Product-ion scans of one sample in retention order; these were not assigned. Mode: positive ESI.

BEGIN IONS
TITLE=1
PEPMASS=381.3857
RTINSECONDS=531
101.071 230
109.102 217
111.117 253
112.119 203
138.125 280
177.160 240
180.067 240
180.173 258
198.193 262
207.924 330
218.152 226
222.227 253
239.217 271
243.116 203
255.242 230
269.260 262
277.289 203
280.256 244
300.165 181
318.284 267
320.330 289
323.290 185
337.368 208
338.343 353
340.355 194
340.736 235
379.298 249
381.386 999
END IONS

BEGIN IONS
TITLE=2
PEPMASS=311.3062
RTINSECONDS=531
85.097 258
107.967 311
123.077 351
128.144 119
142.021 33
175.953 351
176.991 258
190.134 344
198.047 245
216.143 33
217.193 417
239.183 377
239.226 410
239.281 79
242.844 265
243.945 622
251.083 351
255.084 331
275.098 232
292.951 33
292.999 212
294.283 159
294.328 337
295.185 258
296.871 311
309.258 304
311.305 999
END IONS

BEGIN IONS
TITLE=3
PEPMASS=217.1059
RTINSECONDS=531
82.946 165
90.977 129
148.934 123
158.840 15
159.839 156
161.020 189
174.952 156
175.087 126
175.126 93
176.127 126
182.882 102
182.976 120
198.103 147
199.179 150
217.105 999
END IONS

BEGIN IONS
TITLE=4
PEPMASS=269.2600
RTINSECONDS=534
111.121 194
123.115 164
125.135 139
132.992 194
138.025 283
141.027 224
159.085 89
173.098 273
186.114 368
187.079 268
187.139 75
189.009 144
194.114 239
211.971 199
211.992 278
212.081 179
226.142 253
226.255 149
227.075 65
240.066 214
253.131 219
269.257 999
END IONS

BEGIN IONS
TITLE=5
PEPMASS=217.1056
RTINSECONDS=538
80.950 246
90.975 459
141.895 114
158.960 204
161.095 241
174.950 47
217.107 999
END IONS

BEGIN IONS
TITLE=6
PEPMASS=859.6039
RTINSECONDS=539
120.984 86
154.060 95
174.971 85
183.124 110
192.146 86
216.928 135
254.944 88
294.935 90
303.803 94
315.139 83
338.863 85
340.207 86
340.853 79
351.149 90
376.808 115
395.905 85
430.908 79
441.299 999
441.397 92
442.305 214
442.780 99
522.835 92
553.106 85
678.935 85
721.129 79
768.298 95
785.304 112
857.600 90
END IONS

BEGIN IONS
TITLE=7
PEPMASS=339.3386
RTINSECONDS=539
95.086 96
111.123 147
118.117 119
126.091 102
158.963 96
171.141 139
191.175 98
198.053 76
211.034 80
226.895 90
227.111 72
232.072 113
264.249 86
266.299 94
267.976 53
270.164 82
281.252 53
292.251 74
293.224 61
296.169 74
296.344 131
299.126 76
301.137 65
303.301 78
312.908 90
320.284 55
337.320 88
339.341 999
END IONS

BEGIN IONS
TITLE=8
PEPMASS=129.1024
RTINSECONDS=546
99.516 159
129.102 999
END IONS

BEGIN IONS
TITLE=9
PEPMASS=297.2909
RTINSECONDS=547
90.978 173
107.964 140
124.048 147
136.101 196
149.082 196
173.088 124
181.206 235
184.888 166
190.905 170
200.042 137
229.011 85
233.228 180
239.152 144
241.192 144
250.865 134
252.891 111
253.229 114
254.157 121
254.291 137
258.016 134
265.816 69
279.126 98
281.262 85
295.270 131
297.292 999
END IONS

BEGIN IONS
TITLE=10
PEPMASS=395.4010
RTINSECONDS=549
90.976 459
112.068 551
123.119 563
123.939 448
151.142 448
158.962 793
189.061 517
195.098 482
195.117 551
203.065 482
216.918 551
217.052 747
225.084 506
226.940 482
238.252 506
251.167 689
282.227 551
308.339 643
332.311 586
333.243 459
349.820 482
357.142 436
364.286 620
379.306 551
388.828 597
393.211 884
393.370 999
393.401 436
END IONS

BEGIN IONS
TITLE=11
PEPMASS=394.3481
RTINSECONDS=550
90.982 161
98.099 168
116.058 102
137.897 112
158.962 140
172.121 180
181.048 109
191.062 130
210.192 158
226.949 211
227.204 140
256.957 177
258.892 143
281.212 124
289.291 130
337.232 127
346.259 152
346.910 124
347.344 115
349.357 180
350.357 149
365.240 140
366.163 146
375.328 223
379.340 146
391.794 121
392.365 438
394.348 999
END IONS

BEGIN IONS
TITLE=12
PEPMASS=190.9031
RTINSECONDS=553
80.945 466
107.964 313
118.061 398
119.085 406
122.960 313
130.089 313
131.089 999
135.006 305
164.120 432
165.107 356
175.071 330
176.080 440
176.119 364
END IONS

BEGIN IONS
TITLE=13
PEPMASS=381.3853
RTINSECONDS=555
85.104 372
90.980 490
95.084 307
109.102 294
121.109 496
129.100 307
181.088 313
183.017 300
185.161 366
193.159 333
198.960 268
216.928 287
223.212 366
236.234 281
243.942 320
249.164 359
270.265 359
315.188 307
320.293 392
321.331 307
337.314 575
338.303 300
338.348 731
342.367 340
349.296 346
364.324 313
379.377 287
381.383 999
END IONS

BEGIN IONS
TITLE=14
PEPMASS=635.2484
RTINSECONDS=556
157.133 563
166.918 514
173.161 524
214.159 475
226.880 514
239.088 437
260.960 582
268.109 485
299.236 582
310.181 456
313.837 504
317.139 534
318.003 427
327.119 446
327.213 621
364.362 465
405.344 446
407.151 611
432.838 446
520.251 514
570.394 602
586.787 465
588.908 427
632.450 504
632.816 572
633.477 989
633.513 592
635.247 999
END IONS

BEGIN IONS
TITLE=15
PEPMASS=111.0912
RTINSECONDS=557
85.077 182
86.941 171
88.004 210
97.013 264
98.008 207
100.949 150
109.023 168
111.092 999
END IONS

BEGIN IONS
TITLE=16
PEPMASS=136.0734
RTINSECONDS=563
93.061 531
104.863 291
109.089 635
115.968 208
122.095 198
136.077 999
END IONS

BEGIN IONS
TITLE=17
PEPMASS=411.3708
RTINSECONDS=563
83.022 270
90.978 204
128.104 190
135.119 263
137.136 266
158.965 226
184.207 244
210.186 251
216.928 193
221.113 204
224.077 190
265.278 200
268.259 197
284.918 248
285.059 255
296.166 219
325.206 190
338.345 303
358.315 222
367.317 233
367.367 343
370.322 200
371.080 274
377.322 510
393.347 288
409.316 193
409.414 459
411.372 999
END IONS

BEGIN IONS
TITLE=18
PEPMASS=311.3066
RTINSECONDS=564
107.966 237
108.967 213
115.086 233
124.047 131
125.122 151
141.162 217
158.967 180
183.897 127
184.888 233
185.080 156
189.140 237
196.171 127
196.879 98
197.069 115
198.879 90
224.893 123
226.949 168
239.158 201
242.008 102
242.930 147
243.957 266
244.846 164
251.076 135
309.293 279
311.307 999
END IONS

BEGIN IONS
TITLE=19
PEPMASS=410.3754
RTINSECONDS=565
100.074 122
125.132 137
127.145 122
153.130 137
154.129 181
163.148 115
173.074 143
178.117 115
181.096 156
210.123 115
210.177 115
216.927 207
221.134 128
221.176 154
250.172 128
266.111 154
266.192 130
305.298 124
318.848 130
337.346 120
348.331 226
364.305 128
367.368 166
376.326 181
393.289 130
393.344 145
407.392 128
410.374 999
END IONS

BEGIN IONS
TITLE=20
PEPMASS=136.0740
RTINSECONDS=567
115.996 571
117.959 385
136.077 999
END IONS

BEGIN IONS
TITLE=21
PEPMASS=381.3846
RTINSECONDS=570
109.104 168
125.095 142
128.113 251
139.154 184
140.101 126
151.147 161
158.960 274
163.148 126
167.178 151
174.963 110
177.017 158
191.120 119
191.174 129
216.929 155
226.951 158
236.885 116
239.257 129
243.941 210
255.058 145
255.242 116
320.327 142
338.347 245
343.129 132
350.266 129
364.317 168
379.251 139
379.389 139
381.384 999
END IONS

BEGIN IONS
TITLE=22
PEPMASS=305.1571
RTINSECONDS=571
80.945 81
90.972 68
107.964 97
113.062 67
131.144 8
132.985 75
138.908 60
184.885 21
217.067 84
220.059 37
258.822 62
260.879 73
274.218 8
303.083 76
303.138 81
303.190 54
305.159 999
END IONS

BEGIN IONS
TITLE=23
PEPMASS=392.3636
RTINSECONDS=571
128.976 590
129.100 999
158.957 500
171.025 620
175.956 605
183.057 651
187.103 711
188.032 863
198.991 681
218.099 833
224.074 893
226.956 772
234.069 484
237.231 757
239.134 560
269.051 787
291.184 651
294.925 500
297.285 590
322.251 484
322.933 772
334.067 863
334.307 530
348.286 530
349.363 863
350.359 500
375.350 848
392.367 923
END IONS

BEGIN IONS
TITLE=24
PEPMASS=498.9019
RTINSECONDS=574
90.975 501
99.117 189
147.066 174
155.059 164
158.963 425
161.171 222
177.004 222
184.891 149
212.009 185
226.955 999
226.976 160
232.096 196
258.825 160
269.955 149
292.271 171
294.942 233
295.099 156
301.720 149
305.264 182
308.887 160
312.212 156
320.875 160
343.947 200
373.220 171
389.322 149
409.960 156
455.367 196
496.382 160
END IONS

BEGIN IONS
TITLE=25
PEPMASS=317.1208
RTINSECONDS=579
80.946 310
120.995 50
148.938 150
150.066 150
158.965 157
170.020 88
182.114 138
182.890 150
191.114 213
193.115 160
204.125 216
205.098 157
227.120 116
232.075 150
235.846 88
248.910 122
249.139 194
256.234 128
259.186 75
289.213 66
310.854 16
315.142 153
315.170 163
317.121 999
END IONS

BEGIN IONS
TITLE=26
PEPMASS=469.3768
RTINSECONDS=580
89.060 352
105.000 339
120.984 320
125.135 295
156.983 327
159.969 346
199.168 371
200.951 999
208.894 276
220.242 308
232.090 339
254.154 471
261.146 314
274.877 276
283.983 283
284.818 289
286.165 270
326.145 283
336.940 295
356.372 327
364.070 320
431.337 283
438.419 383
466.406 490
466.538 302
467.205 295
467.362 465
469.371 817
END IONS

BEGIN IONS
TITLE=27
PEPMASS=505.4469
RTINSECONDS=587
97.103 709
107.967 695
130.046 709
132.987 970
183.216 594
226.952 811
242.921 680
243.943 753
286.952 709
311.306 608
352.895 666
354.910 608
358.240 739
371.160 709
377.179 999
388.307 622
389.330 724
422.170 782
437.183 652
437.262 695
437.878 652
447.381 695
464.180 695
464.330 666
497.780 739
502.357 724
503.416 594
503.840 927
END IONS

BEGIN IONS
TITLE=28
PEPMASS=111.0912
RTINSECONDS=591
97.010 188
111.092 999
END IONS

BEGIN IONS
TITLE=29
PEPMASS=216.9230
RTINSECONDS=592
80.947 854
82.945 419
90.976 999
95.060 488
140.155 244
159.075 290
171.918 168
172.168 267
177.083 206
200.117 419
215.246 145
END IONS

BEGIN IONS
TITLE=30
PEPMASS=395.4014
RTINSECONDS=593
90.970 446
108.066 457
123.937 340
133.982 319
134.999 532
158.958 861
177.031 425
192.913 521
195.128 574
198.226 669
203.073 425
206.913 595
207.213 361
226.958 457
242.927 553
258.150 542
265.193 574
347.922 467
348.330 425
350.359 340
351.338 351
359.347 532
379.368 446
392.876 383
393.213 457
393.274 510
393.371 701
395.401 999
END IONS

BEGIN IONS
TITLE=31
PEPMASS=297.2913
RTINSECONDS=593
83.084 96
97.103 110
125.137 99
142.054 119
143.110 90
147.090 90
160.979 78
162.023 159
168.112 74
171.152 114
184.888 244
193.117 101
203.149 107
204.114 99
211.086 103
226.123 76
227.956 78
229.144 101
238.111 132
251.905 81
252.872 92
254.280 150
255.061 114
256.119 105
263.151 99
276.048 101
283.172 90
297.295 999
END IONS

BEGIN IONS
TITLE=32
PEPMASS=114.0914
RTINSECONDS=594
96.079 126
114.091 999
END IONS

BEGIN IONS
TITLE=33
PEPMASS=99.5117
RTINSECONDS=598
74.938 100
78.999 306
79.017 126
79.994 134
80.009 110
86.942 112
88.003 518
88.022 112
89.001 402
95.944 134
97.008 999
97.025 130
98.006 118
END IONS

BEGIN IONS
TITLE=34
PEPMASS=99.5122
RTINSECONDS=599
74.938 55
78.997 86
79.017 91
80.000 76
87.002 121
88.004 620
88.023 370
89.001 271
94.942 51
96.009 114
96.977 89
97.010 999
97.024 153
98.007 350
END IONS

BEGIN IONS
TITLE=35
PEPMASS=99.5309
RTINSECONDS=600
78.997 168
79.018 515
79.995 157
80.007 176
81.935 124
86.016 160
87.003 999
88.003 735
88.023 875
89.001 239
91.009 239
91.025 143
96.010 584
97.008 872
97.026 602
98.019 146
END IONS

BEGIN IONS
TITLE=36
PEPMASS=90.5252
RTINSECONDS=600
77.999 33
79.017 440
80.019 26
81.015 31
85.917 29
86.018 34
87.003 65
88.022 999
88.043 28
89.019 33
END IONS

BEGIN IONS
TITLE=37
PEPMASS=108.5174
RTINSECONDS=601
86.007 413
86.022 222
87.004 999
89.005 212
89.949 148
90.948 219
96.012 198
97.028 159
98.013 805
98.901 71
99.012 169
100.008 74
100.026 230
106.013 198
106.033 261
END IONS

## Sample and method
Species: Pan troglodytes
Instrument: maXis
Preparation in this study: Skin swabs extracted; C18 reversed-phase LC-MS/MS, positive mode, maXis qTOF.
Run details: material: skin swab; method: C18 reversed-phase, positive mode, maXis
Project: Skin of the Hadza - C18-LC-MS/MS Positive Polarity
